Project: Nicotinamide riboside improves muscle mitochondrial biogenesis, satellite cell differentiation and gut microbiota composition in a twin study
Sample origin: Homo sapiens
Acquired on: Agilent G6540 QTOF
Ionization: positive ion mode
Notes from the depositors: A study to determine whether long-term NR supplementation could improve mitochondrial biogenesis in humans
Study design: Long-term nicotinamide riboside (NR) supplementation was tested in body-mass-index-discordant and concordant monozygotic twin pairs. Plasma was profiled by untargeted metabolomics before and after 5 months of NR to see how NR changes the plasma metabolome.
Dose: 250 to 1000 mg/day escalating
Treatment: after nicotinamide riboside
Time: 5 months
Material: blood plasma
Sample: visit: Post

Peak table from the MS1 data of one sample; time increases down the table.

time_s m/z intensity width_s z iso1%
357 428.341 4.4e2 6 - -
357 381.337 3.9e2 4 - -
358 383.399 7.8e2 12 - -
358 395.360 6.8e2 6 - -
358 156.113 4.3e2 21 - -
359 198.160 9.1e2 38 - -
359 226.156 5.8e2 7 - -
359 316.322 5.4e2 12 - -
359 707.490 5.3e2 11 - -
359 162.076 4.6e2 4 - -
359 164.030 2.1e3 3 - -
359 56.049 1.4e3 4 - -
359 199.128 8.7e2 7 - -
359 142.098 4.7e2 12 - -
359 138.058 4.1e2 5 - -
360 115.086 5.8e2 3 - -
360 173.092 5.4e2 7 - -
360 322.288 4.6e2 4 - -
360 213.147 4.2e2 2 - -
360 424.363 1.5e3 77 - -
360 109.076 9.3e2 3 - -
360 189.125 7.5e2 2 - -
360 89.061 4.8e2 6 - -
360 212.175 4.7e2 13 - -
360 216.969 4.4e2 13 - -
361 171.077 1.6e3 6 - -
361 664.459 9.1e2 21 - -
361 600.468 6.9e2 12 - -
361 538.537 4.4e2 26 - -
362 203.113 1.6e3 7 - -
362 212.145 8.5e2 14 - -
362 197.091 7.9e2 4 - -
362 395.356 7.6e2 43 - -
362 336.318 6.2e2 2 - -
362 312.328 4.9e2 4 - -
362 339.036 3.8e2 5 - -
362 425.362 4.2e2 6 - -
362 295.210 3.9e2 10 - -
362 142.946 3.7e2 9 - -
363 184.072 1.6e3 3 - -
363 383.395 1.3e3 10 - -
363 158.961 4.6e2 4 - -
363 134.966 4.1e2 11 - -
364 262.254 3.9e2 4 - -
364 339.345 1.4e3 15 - -
364 158.964 8.6e2 11 - -
364 308.294 8.1e2 17 - -
364 541.449 3.8e2 7 - -
364 316.318 3.8e2 7 - -
365 226.156 5.6e2 4 - -
365 112.039 5.3e2 4 - -
365 279.161 4.3e2 7 - -
365 391.343 4.6e2 15 - -
365 358.091 3.9e2 9 - -
366 251.185 6.3e2 7 - -
366 116.071 4.9e2 5 - -
366 572.235 4.7e2 13 - -
366 141.066 4.5e2 13 - -
366 155.118 4.3e2 4 - -
367 64.016 1.7e3 24 - -
367 311.313 6.0e2 21 - -
367 139.050 5.3e2 7 - -
367 428.382 5.3e2 5 - -
367 679.510 4.4e2 31 - -
367 199.131 1.1e3 9 - -
367 363.311 4.4e2 10 - -
368 367.151 9.9e2 2 - -
368 226.160 7.1e2 14 - -
368 784.525 5.4e2 5 - -
368 208.134 4.4e2 9 - -
368 238.950 3.8e2 6 - -
368 663.454 1.3e3 30 - -
369 152.037 6.6e2 4 - -
369 149.023 5.9e2 16 - -
369 203.065 5.9e2 6 - -
369 272.233 5.8e2 12 - -
369 428.386 4.4e2 9 - -
369 300.201 4.3e2 12 - -
369 137.070 4.3e2 14 - -
369 124.039 4.1e2 9 - -
369 170.128 3.9e2 23 - -
369 167.013 3.7e2 17 - -
370 223.989 7.7e2 10 - -
370 425.368 4.7e2 17 - -
370 557.444 3.9e2 46 - -
370 162.113 6.6e2 10 - -
370 322.286 6.3e2 7 - -
370 237.234 5.8e2 16 - -
370 497.424 4.8e2 20 - -
370 237.171 4.6e2 12 - -
370 707.495 4.4e2 5 - -
371 336.316 7.7e2 15 - -
371 276.196 7.6e2 33 - -
371 210.161 5.5e2 10 - -
371 182.961 7.0e2 4 - -
372 312.326 5.6e2 10 - -
372 175.110 5.3e2 4 - -
372 251.184 3.8e2 7 - -
372 325.201 3.8e2 5 - -
373 483.408 7.9e2 49 - -
373 708.506 6.6e2 17 - -
373 125.986 6.0e2 8 - -
373 182.986 4.1e2 5 - -
373 142.098 3.9e2 10 - -
374 180.087 9.3e2 5 - -
374 225.131 7.7e2 10 - -
374 243.288 7.3e2 5 - -
374 56.049 5.5e2 4 - -
375 150.112 6.5e2 12 - -
375 123.055 5.3e2 9 - -
375 133.077 4.1e2 15 - -
375 145.097 4.0e2 7 - -
375 453.394 3.7e2 5 - -
375 322.283 5.3e2 7 - -
376 284.296 1.6e3 24 - -
376 162.076 1.0e3 2 - -
376 413.266 7.1e2 14 - -
376 156.113 4.1e2 6 - -
377 628.500 5.1e2 10 - -
377 242.222 4.8e2 26 - -
378 199.130 9.0e2 7 - -
378 521.125 4.2e2 2 - -
378 171.078 4.2e2 5 - -
378 157.135 4.1e2 9 - -
378 409.371 3.9e2 18 - -
378 159.150 1.5e3 2 - -
378 152.031 1.4e3 2 - -
378 151.048 1.3e3 2 - -
378 369.047 1.2e3 4 - -
378 226.157 4.7e2 5 - -
378 282.277 4.7e2 5 - -
378 152.116 4.5e2 8 - -
379 492.126 2.1e3 2 - -
379 342.063 1.8e3 3 - -
379 184.145 1.7e3 6 - -
379 477.162 1.6e3 2 - -
379 346.057 1.5e3 3 - -
379 514.108 1.3e3 3 - -
379 331.091 1.2e3 3 - -
379 337.111 1.2e3 4 - -
379 510.114 1.0e3 2 - -
379 540.233 8.7e2 2 - -
379 129.066 7.4e2 3 - -
379 499.141 7.2e2 3 - -
379 264.121 6.9e2 2 - -
379 416.147 6.4e2 5 - -
379 546.023 6.3e2 4 - -
379 363.311 3.8e2 26 - -
379 353.074 5.2e2 4 - -
380 810.525 4.5e2 3 - -
380 257.221 4.3e2 5 - -
381 130.159 2.1e3 100 - -
381 540.446 9.4e2 31 - -
381 158.153 7.7e2 7 - -
381 223.154 4.6e2 12 - -
382 322.186 1.9e3 3 - -
382 229.199 6.3e2 4 - -
382 190.118 1.5e3 2 - -
382 513.416 5.2e2 6 - -
383 199.142 5.9e2 6 - -
383 571.461 4.8e2 15 - -
384 248.114 3.7e2 5 - -
384 735.983 9.9e2 2 - -
384 225.131 7.8e2 27 - -
384 493.085 6.3e2 7 - -
384 333.300 5.3e2 7 - -
384 758.970 4.6e2 14 - -
384 428.379 4.2e2 7 - -
385 478.062 1.8e3 3 - -
385 736.989 9.7e2 10 - -
385 370.001 9.0e2 4 - -
385 146.080 5.6e2 21 - -
385 1076.986 5.0e2 9 - -
385 468.091 4.9e2 15 - -
385 453.396 4.4e2 21 - -
386 1061.016 2.2e3 7 - -
386 824.068 1.7e3 2 1 39
386 116.034 8.6e2 2 - -
386 1080.986 7.5e2 2 - -
386 226.162 5.2e2 4 - -
386 1427.997 4.7e2 9 1 71
386 538.537 4.7e2 15 - -
386 1036.031 1.8e3 6 - -
386 345.022 1.7e3 9 - -
386 690.025 1.5e3 6 - -
386 1406.018 1.2e3 7 - -
386 1404.017 6.8e2 6 - -
386 1408.023 6.7e2 6 1 44
386 1058.006 6.3e2 7 - -
386 331.054 5.5e2 6 - -
386 358.093 4.2e2 9 - -
386 788.969 4.2e2 6 - -
386 162.075 4.1e2 10 - -
386 316.321 4.0e2 16 - -
386 1074.980 3.8e2 5 - -
387 1383.032 1.5e3 5 1 115
387 1436.954 1.3e3 5 1 121
387 1059.009 1.2e3 7 - -
387 350.327 1.1e3 32 - -
387 1382.026 9.6e2 4 - -
